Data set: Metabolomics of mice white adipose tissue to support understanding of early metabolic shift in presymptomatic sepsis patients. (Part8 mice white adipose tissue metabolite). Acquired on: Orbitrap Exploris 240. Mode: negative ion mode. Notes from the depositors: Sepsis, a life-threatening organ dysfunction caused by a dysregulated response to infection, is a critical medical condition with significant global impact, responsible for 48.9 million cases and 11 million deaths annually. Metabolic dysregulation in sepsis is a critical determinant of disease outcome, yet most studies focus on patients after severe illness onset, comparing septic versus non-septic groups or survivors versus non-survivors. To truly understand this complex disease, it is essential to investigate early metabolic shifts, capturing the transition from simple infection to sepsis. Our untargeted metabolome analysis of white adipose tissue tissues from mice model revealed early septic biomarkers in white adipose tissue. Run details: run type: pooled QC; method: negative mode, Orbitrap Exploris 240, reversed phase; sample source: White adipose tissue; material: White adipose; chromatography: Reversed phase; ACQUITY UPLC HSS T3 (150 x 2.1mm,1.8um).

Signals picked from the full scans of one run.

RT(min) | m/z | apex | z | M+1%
12.20 | 218.869 | 3.2e4 | - | -
12.21 | 462.878 | 6.4e4 | - | -
12.21 | 146.884 | 3.3e4 | - | -
12.22 | 407.879 | 4.5e4 | - | -
12.22 | 519.778 | 4.2e4 | - | -
12.22 | 318.891 | 3.5e4 | - | -
12.22 | 414.851 | 3.3e4 | - | -
12.22 | 191.946 | 3.3e4 | - | -
12.23 | 224.909 | 4.9e4 | - | -
12.23 | 256.867 | 3.5e4 | - | -
12.25 | 246.908 | 3.5e4 | - | -
12.25 | 173.876 | 3.3e4 | - | -
12.26 | 202.929 | 4.3e4 | - | -
12.26 | 348.839 | 3.2e4 | - | -
12.28 | 219.951 | 1.2e5 | - | -
12.28 | 102.934 | 8.8e4 | - | -
12.28 | 342.854 | 4.4e4 | - | -
12.28 | 535.807 | 3.6e4 | - | -
12.28 | 550.799 | 3.3e4 | - | -
12.28 | 790.695 | 3.3e4 | - | -
12.28 | 598.854 | 3.3e4 | - | -
12.30 | 468.817 | 4.2e4 | - | -
12.31 | 181.907 | 4.0e4 | - | -
12.31 | 262.859 | 3.4e4 | - | -
12.31 | 285.853 | 3.3e4 | - | -
12.32 | 89.941 | 3.9e4 | - | -
12.32 | 166.994 | 3.5e4 | - | -
12.33 | 178.904 | 4.6e4 | - | -
12.34 | 312.837 | 4.7e4 | - | -
12.34 | 244.884 | 3.7e4 | - | -
12.34 | 142.929 | 3.6e4 | - | -
12.34 | 222.841 | 3.3e4 | - | -
12.34 | 327.906 | 3.2e4 | - | -
12.36 | 462.878 | 6.0e4 | - | -
12.36 | 617.767 | 4.4e4 | - | -
12.37 | 288.936 | 4.1e4 | - | -
12.38 | 102.933 | 8.3e4 | - | -
12.38 | 641.776 | 3.6e4 | - | -
12.38 | 507.876 | 3.2e4 | - | -
12.39 | 464.164 | 4.9e4 | - | -
12.40 | 216.870 | 3.8e4 | - | -
12.40 | 343.893 | 3.7e4 | - | -
12.40 | 678.797 | 3.2e4 | - | -
12.41 | 123.911 | 4.3e4 | - | -
12.41 | 134.047 | 4.0e4 | - | -
12.41 | 340.203 | 3.4e4 | - | -
12.41 | 117.000 | 3.4e4 | - | -
12.41 | 394.817 | 3.2e4 | - | -
12.42 | 118.993 | 3.9e4 | - | -
12.42 | 189.940 | 3.5e4 | - | -
12.42 | 454.134 | 3.4e4 | - | -
12.42 | 178.961 | 3.3e4 | - | -
12.43 | 102.934 | 8.4e4 | - | -
12.43 | 248.922 | 3.9e4 | - | -
12.43 | 557.814 | 3.3e4 | - | -
12.44 | 160.893 | 4.9e4 | - | -
12.44 | 147.947 | 3.7e4 | - | -
12.45 | 223.902 | 1.5e5 | - | -
12.45 | 256.921 | 3.3e4 | - | -
12.46 | 219.951 | 1.3e5 | - | -
12.46 | 690.750 | 3.8e4 | - | -
12.46 | 488.778 | 3.4e4 | - | -
12.48 | 175.962 | 7.4e4 | - | -
12.49 | 265.148 | 3.3e4 | - | -
12.50 | 220.945 | 4.1e4 | - | -
12.50 | 299.824 | 3.8e4 | - | -
12.50 | 302.874 | 3.6e4 | - | -
12.50 | 756.740 | 3.6e4 | - | -
12.50 | 202.929 | 3.3e4 | - | -
12.51 | 102.934 | 8.7e4 | - | -
12.51 | 238.858 | 4.2e4 | - | -
12.52 | 251.938 | 4.3e4 | - | -
12.52 | 672.780 | 4.2e4 | - | -
12.52 | 114.949 | 3.8e4 | - | -
12.52 | 201.867 | 3.8e4 | - | -
12.52 | 181.908 | 3.6e4 | - | -
12.52 | 325.907 | 3.6e4 | - | -
12.53 | 219.951 | 1.0e5 | - | -
12.53 | 191.946 | 4.0e4 | - | -
12.53 | 450.843 | 3.4e4 | - | -
12.53 | 262.858 | 3.2e4 | - | -
12.54 | 554.720 | 6.5e4 | - | -
12.54 | 550.799 | 3.6e4 | - | -
12.54 | 350.858 | 3.5e4 | - | -
12.54 | 328.891 | 3.5e4 | - | -
12.55 | 517.779 | 4.5e4 | - | -
12.55 | 263.866 | 4.3e4 | - | -
12.55 | 414.851 | 4.1e4 | - | -
12.55 | 178.904 | 3.8e4 | - | -
12.55 | 265.148 | 3.7e4 | - | -
12.55 | 141.936 | 3.5e4 | - | -
12.55 | 128.871 | 3.2e4 | - | -
12.56 | 372.901 | 3.5e4 | - | -
12.56 | 100.953 | 3.4e4 | - | -
12.57 | 246.908 | 3.8e4 | - | -
12.59 | 102.934 | 7.5e4 | - | -
12.59 | 218.868 | 3.5e4 | - | -
12.59 | 417.849 | 3.3e4 | - | -
12.59 | 594.837 | 3.3e4 | - | -
12.60 | 660.824 | 4.4e4 | - | -
12.60 | 365.884 | 4.1e4 | - | -
12.60 | 186.934 | 4.0e4 | - | -
12.61 | 462.878 | 6.5e4 | - | -
12.61 | 657.750 | 5.2e4 | - | -
12.61 | 233.890 | 4.7e4 | - | -
12.61 | 756.739 | 3.5e4 | - | -
12.61 | 330.899 | 3.3e4 | - | -
12.62 | 591.761 | 3.4e4 | - | -
12.63 | 305.860 | 5.0e4 | - | -
12.63 | 556.720 | 3.8e4 | - | -
12.63 | 535.807 | 3.7e4 | - | -
12.63 | 355.849 | 3.5e4 | - | -
12.63 | 348.839 | 3.2e4 | - | -
12.64 | 244.884 | 3.8e4 | - | -
12.64 | 184.890 | 3.6e4 | - | -
12.64 | 154.974 | 3.5e4 | - | -
12.65 | 306.924 | 4.1e4 | - | -
12.65 | 433.872 | 3.3e4 | - | -
12.66 | 102.933 | 6.7e4 | - | -
12.66 | 256.921 | 3.2e4 | - | -
12.67 | 690.749 | 5.0e4 | - | -
12.67 | 83.931 | 4.2e4 | - | -
12.67 | 119.033 | 3.3e4 | - | -
12.68 | 219.951 | 1.2e5 | - | -
12.68 | 121.905 | 6.2e4 | - | -
12.68 | 176.949 | 4.2e4 | - | -
12.68 | 624.708 | 3.7e4 | - | -
12.69 | 206.855 | 3.7e4 | - | -
12.69 | 576.863 | 3.3e4 | - | -
12.69 | 394.817 | 3.3e4 | - | -
12.71 | 507.876 | 3.3e4 | - | -
12.71 | 130.984 | 3.3e4 | - | -
12.72 | 266.896 | 3.5e4 | - | -
12.72 | 327.906 | 3.4e4 | - | -
12.72 | 204.897 | 3.2e4 | - | -
12.73 | 260.902 | 3.4e4 | - | -
12.73 | 101.981 | 3.3e4 | - | -
12.74 | 617.767 | 3.6e4 | - | -
12.74 | 372.900 | 3.4e4 | - | -
12.74 | 208.977 | 3.4e4 | - | -
12.74 | 178.961 | 3.3e4 | - | -
12.75 | 320.834 | 3.9e4 | - | -
12.75 | 157.863 | 3.8e4 | - | -
12.75 | 450.842 | 3.5e4 | - | -
12.75 | 248.922 | 3.5e4 | - | -
12.75 | 597.790 | 3.4e4 | - | -
12.75 | 488.778 | 3.2e4 | - | -
12.76 | 778.711 | 3.6e4 | - | -
12.76 | 325.907 | 3.6e4 | - | -
12.77 | 539.825 | 3.9e4 | - | -
12.77 | 214.880 | 3.4e4 | - | -
12.77 | 138.899 | 3.2e4 | - | -
12.77 | 318.891 | 3.2e4 | - | -
12.78 | 318.798 | 4.5e4 | - | -
12.79 | 219.950 | 1.0e5 | - | -
12.79 | 209.919 | 5.8e4 | - | -
12.79 | 250.884 | 4.2e4 | - | -
12.79 | 384.936 | 4.0e4 | - | -
12.79 | 319.890 | 3.5e4 | - | -
12.79 | 404.954 | 3.3e4 | - | -
12.79 | 526.773 | 3.3e4 | - | -
12.79 | 211.911 | 3.2e4 | - | -
12.80 | 102.934 | 8.7e4 | - | -
12.80 | 256.867 | 3.5e4 | - | -
12.82 | 518.831 | 4.4e4 | - | -
12.82 | 181.907 | 4.2e4 | - | -
12.82 | 748.723 | 3.5e4 | - | -
12.82 | 535.806 | 3.3e4 | - | -
12.82 | 340.203 | 3.3e4 | - | -
12.83 | 288.936 | 4.9e4 | - | -
12.83 | 204.974 | 4.0e4 | - | -
12.83 | 114.949 | 3.6e4 | - | -
12.83 | 678.796 | 3.5e4 | - | -
12.84 | 221.842 | 3.7e4 | - | -
12.84 | 168.836 | 3.3e4 | - | -
12.85 | 241.914 | 6.9e4 | - | -
12.85 | 165.894 | 4.5e4 | - | -
12.85 | 201.867 | 4.0e4 | - | -
12.85 | 173.876 | 3.7e4 | - | -
12.85 | 182.902 | 3.6e4 | - | -
12.85 | 285.853 | 3.5e4 | - | -
12.85 | 426.104 | 3.4e4 | - | -
12.86 | 306.908 | 3.8e4 | - | -
12.86 | 123.911 | 3.7e4 | - | -
12.86 | 324.908 | 3.3e4 | - | -
12.87 | 102.934 | 7.7e4 | - | -
12.88 | 511.821 | 4.2e4 | - | -
12.88 | 134.988 | 3.3e4 | - | -
12.89 | 462.878 | 5.8e4 | - | -
12.90 | 426.829 | 5.3e4 | - | -
12.90 | 104.929 | 4.6e4 | - | -
12.90 | 251.938 | 4.0e4 | - | -
12.91 | 198.932 | 5.0e4 | - | -
12.91 | 417.849 | 3.7e4 | - | -
12.91 | 463.890 | 3.6e4 | - | -
12.91 | 228.897 | 3.4e4 | - | -
12.92 | 617.768 | 4.3e4 | - | -
12.94 | 219.951 | 1.0e5 | - | -
12.94 | 178.961 | 3.5e4 | - | -
12.94 | 321.872 | 3.5e4 | - | -
12.94 | 538.826 | 3.3e4 | - | -
12.95 | 187.889 | 4.4e4 | - | -
12.95 | 591.762 | 3.7e4 | - | -
12.95 | 418.846 | 3.5e4 | - | -
12.96 | 557.813 | 3.7e4 | - | -
12.96 | 790.696 | 3.6e4 | - | -
12.96 | 293.178 | 3.5e4 | - | -
12.96 | 598.855 | 3.4e4 | - | -
12.97 | 312.172 | 4.8e4 | - | -
12.98 | 319.890 | 3.6e4 | - | -
12.98 | 276.896 | 3.6e4 | - | -
12.99 | 176.949 | 5.0e4 | - | -
12.99 | 489.825 | 4.5e4 | - | -
12.99 | 224.909 | 4.3e4 | - | -
12.99 | 162.934 | 3.8e4 | - | -
12.99 | 517.779 | 3.5e4 | - | -
13.00 | 219.951 | 1.2e5 | - | -
13.00 | 102.934 | 7.9e4 | - | -
13.00 | 156.895 | 4.0e4 | - | -
13.00 | 165.844 | 3.4e4 | - | -
13.01 | 265.148 | 5.0e4 | - | -
13.01 | 257.920 | 4.5e4 | - | -
13.01 | 536.166 | 4.3e4 | - | -
13.01 | 477.141 | 4.2e4 | - | -
13.01 | 228.897 | 3.9e4 | - | -
13.01 | 136.872 | 3.3e4 | - | -
13.01 | 262.858 | 3.3e4 | - | -
13.02 | 464.164 | 1.7e5 | 1 | 18
13.02 | 454.135 | 1.6e5 | 1 | 23
13.02 | 474.193 | 8.7e4 | - | -
13.02 | 487.170 | 4.5e4 | - | -
13.02 | 297.925 | 4.4e4 | - | -
13.02 | 171.947 | 4.1e4 | - | -
13.02 | 201.867 | 3.6e4 | - | -
13.02 | 230.905 | 3.3e4 | - | -
13.03 | 766.054 | 5.8e4 | - | -
13.03 | 624.707 | 3.5e4 | - | -
13.03 | 260.902 | 3.5e4 | - | -
13.03 | 189.940 | 3.5e4 | - | -
13.03 | 756.025 | 3.4e4 | - | -
13.05 | 320.834 | 3.4e4 | - | -
13.05 | 306.925 | 3.3e4 | - | -
13.06 | 394.817 | 3.7e4 | - | -
13.07 | 451.808 | 3.3e4 | - | -
13.08 | 219.951 | 1.1e5 | - | -
13.08 | 325.907 | 3.7e4 | - | -
13.09 | 308.864 | 4.6e4 | - | -
13.09 | 141.936 | 4.4e4 | - | -
13.11 | 102.934 | 9.4e4 | - | -
13.11 | 598.855 | 3.4e4 | - | -
13.11 | 238.859 | 3.3e4 | - | -
13.12 | 202.929 | 4.1e4 | - | -
13.12 | 766.695 | 3.5e4 | - | -
13.12 | 579.810 | 3.3e4 | - | -
13.13 | 191.932 | 5.4e4 | - | -
13.13 | 597.791 | 4.6e4 | - | -
13.13 | 136.872 | 3.4e4 | - | -
13.13 | 617.768 | 3.3e4 | - | -
13.14 | 294.880 | 3.4e4 | - | -
13.14 | 123.911 | 3.2e4 | - | -
13.15 | 462.878 | 5.4e4 | - | -
13.15 | 186.934 | 4.5e4 | - | -
13.15 | 134.047 | 3.8e4 | - | -
13.15 | 174.952 | 3.4e4 | - | -
13.18 | 219.951 | 1.3e5 | - | -
13.18 | 145.924 | 7.6e4 | - | -
13.18 | 244.884 | 4.3e4 | - | -
13.18 | 357.922 | 3.9e4 | - | -
13.18 | 146.884 | 3.6e4 | - | -
13.18 | 218.868 | 3.2e4 | - | -
13.19 | 223.902 | 1.4e5 | - | -
13.19 | 294.954 | 5.0e4 | - | -
13.19 | 147.947 | 4.6e4 | - | -
13.19 | 147.935 | 4.2e4 | - | -
13.19 | 216.871 | 3.9e4 | - | -
13.20 | 556.720 | 4.0e4 | - | -
13.20 | 203.074 | 3.6e4 | - | -
13.21 | 102.934 | 9.1e4 | - | -
13.21 | 511.828 | 6.6e4 | - | -
13.22 | 860.678 | 4.5e4 | - | -
13.22 | 790.695 | 3.6e4 | - | -
13.22 | 305.870 | 3.6e4 | - | -
13.23 | 394.817 | 3.6e4 | - | -
13.24 | 541.824 | 4.3e4 | - | -
13.24 | 251.915 | 3.2e4 | - | -
13.25 | 172.893 | 3.9e4 | - | -
13.25 | 660.709 | 3.3e4 | - | -
13.27 | 136.872 | 3.8e4 | - | -
13.27 | 756.741 | 3.8e4 | - | -
13.27 | 246.908 | 3.3e4 | - | -
13.28 | 602.765 | 3.5e4 | - | -
13.28 | 576.863 | 3.2e4 | - | -
13.30 | 486.786 | 5.6e4 | - | -
13.30 | 538.801 | 3.9e4 | - | -
13.30 | 417.848 | 3.9e4 | - | -
13.30 | 679.705 | 3.2e4 | - | -
13.31 | 130.984 | 4.6e4 | - | -
13.31 | 306.859 | 4.0e4 | - | -
13.31 | 204.974 | 3.6e4 | - | -
13.32 | 184.890 | 3.7e4 | - | -
13.32 | 173.876 | 3.4e4 | - | -
13.33 | 231.871 | 5.0e4 | - | -
13.33 | 237.873 | 4.5e4 | - | -
13.33 | 418.846 | 3.3e4 | - | -
13.34 | 597.790 | 4.0e4 | - | -
13.34 | 284.878 | 4.0e4 | - | -
13.34 | 322.889 | 3.8e4 | - | -
13.34 | 157.863 | 3.5e4 | - | -
13.34 | 285.853 | 3.5e4 | - | -
13.34 | 259.872 | 3.3e4 | - | -
13.35 | 102.933 | 7.2e4 | - | -
13.35 | 201.867 | 5.4e4 | - | -
13.35 | 165.844 | 3.8e4 | - | -
13.36 | 860.677 | 3.6e4 | - | -
13.36 | 302.874 | 3.6e4 | - | -
13.36 | 118.993 | 3.4e4 | - | -
13.36 | 748.724 | 3.3e4 | - | -
13.38 | 619.767 | 5.8e4 | - | -
13.38 | 89.941 | 4.7e4 | - | -
13.40 | 673.742 | 4.4e4 | - | -
13.40 | 535.807 | 3.6e4 | - | -
13.40 | 455.787 | 3.5e4 | - | -
13.42 | 300.953 | 4.7e4 | - | -
13.42 | 367.877 | 3.5e4 | - | -
13.43 | 266.896 | 5.1e4 | - | -
13.43 | 327.906 | 3.5e4 | - | -
13.43 | 204.974 | 3.3e4 | - | -
13.44 | 224.909 | 4.3e4 | - | -
13.44 | 306.859 | 3.2e4 | - | -
13.44 | 343.893 | 3.2e4 | - | -
13.45 | 669.750 | 5.6e4 | - | -
13.45 | 294.880 | 4.3e4 | - | -
13.45 | 176.949 | 3.8e4 | - | -
13.45 | 756.739 | 3.7e4 | - | -
13.46 | 320.833 | 3.5e4 | - | -
13.47 | 778.712 | 3.9e4 | - | -
13.47 | 507.876 | 3.8e4 | - | -
13.47 | 147.942 | 3.4e4 | - | -
13.47 | 305.870 | 3.3e4 | - | -
13.47 | 522.777 | 3.2e4 | - | -
13.48 | 191.932 | 5.6e4 | - | -
13.48 | 793.691 | 4.9e4 | - | -
13.48 | 263.866 | 4.4e4 | - | -
13.48 | 230.905 | 3.6e4 | - | -
13.48 | 159.008 | 3.5e4 | - | -
13.48 | 178.904 | 3.5e4 | - | -
13.48 | 630.764 | 3.5e4 | - | -
13.50 | 271.874 | 3.9e4 | - | -
13.50 | 557.871 | 3.7e4 | - | -
13.50 | 538.826 | 3.3e4 | - | -
13.51 | 617.767 | 4.4e4 | - | -
13.51 | 156.895 | 3.5e4 | - | -
13.51 | 398.887 | 3.5e4 | - | -
13.52 | 201.867 | 3.5e4 | - | -
13.53 | 142.929 | 4.0e4 | - | -
13.53 | 463.890 | 3.9e4 | - | -
13.53 | 325.907 | 3.8e4 | - | -
13.53 | 790.695 | 3.7e4 | - | -
13.53 | 214.880 | 3.4e4 | - | -
13.53 | 355.849 | 3.3e4 | - | -
13.53 | 225.905 | 3.2e4 | - | -
13.54 | 308.864 | 4.4e4 | - | -
13.54 | 162.934 | 4.1e4 | - | -
13.54 | 414.851 | 3.6e4 | - | -
13.55 | 679.705 | 4.0e4 | - | -
13.55 | 191.946 | 3.8e4 | - | -
13.55 | 348.839 | 3.4e4 | - | -
13.56 | 131.944 | 3.8e4 | - | -
13.56 | 178.904 | 3.2e4 | - | -
13.57 | 187.889 | 4.2e4 | - | -
13.57 | 208.977 | 3.9e4 | - | -
13.57 | 550.799 | 3.7e4 | - | -
13.57 | 220.945 | 3.5e4 | - | -
13.57 | 533.808 | 3.2e4 | - | -
13.58 | 102.934 | 7.8e4 | - | -
13.58 | 766.695 | 3.8e4 | - | -
13.59 | 384.874 | 4.4e4 | - | -
13.59 | 319.890 | 4.3e4 | - | -
13.62 | 219.951 | 1.2e5 | - | -
13.62 | 246.908 | 3.2e4 | - | -
13.63 | 233.890 | 4.7e4 | - | -
13.63 | 407.879 | 3.6e4 | - | -
13.64 | 616.768 | 4.0e4 | - | -
13.64 | 483.792 | 3.3e4 | - | -
13.65 | 175.962 | 5.8e4 | - | -
13.65 | 212.921 | 5.2e4 | - | -
13.65 | 624.708 | 4.0e4 | - | -
13.65 | 101.981 | 3.5e4 | - | -
13.65 | 141.936 | 3.3e4 | - | -
13.65 | 530.792 | 3.3e4 | - | -
13.66 | 147.935 | 3.5e4 | - | -
13.67 | 362.941 | 4.0e4 | - | -
13.67 | 142.929 | 4.0e4 | - | -
13.67 | 384.935 | 3.8e4 | - | -
13.68 | 241.914 | 5.5e4 | - | -
13.68 | 124.891 | 4.9e4 | - | -
13.68 | 285.853 | 4.2e4 | - | -
13.68 | 544.818 | 4.0e4 | - | -
13.68 | 535.807 | 3.7e4 | - | -
13.68 | 228.897 | 3.6e4 | - | -
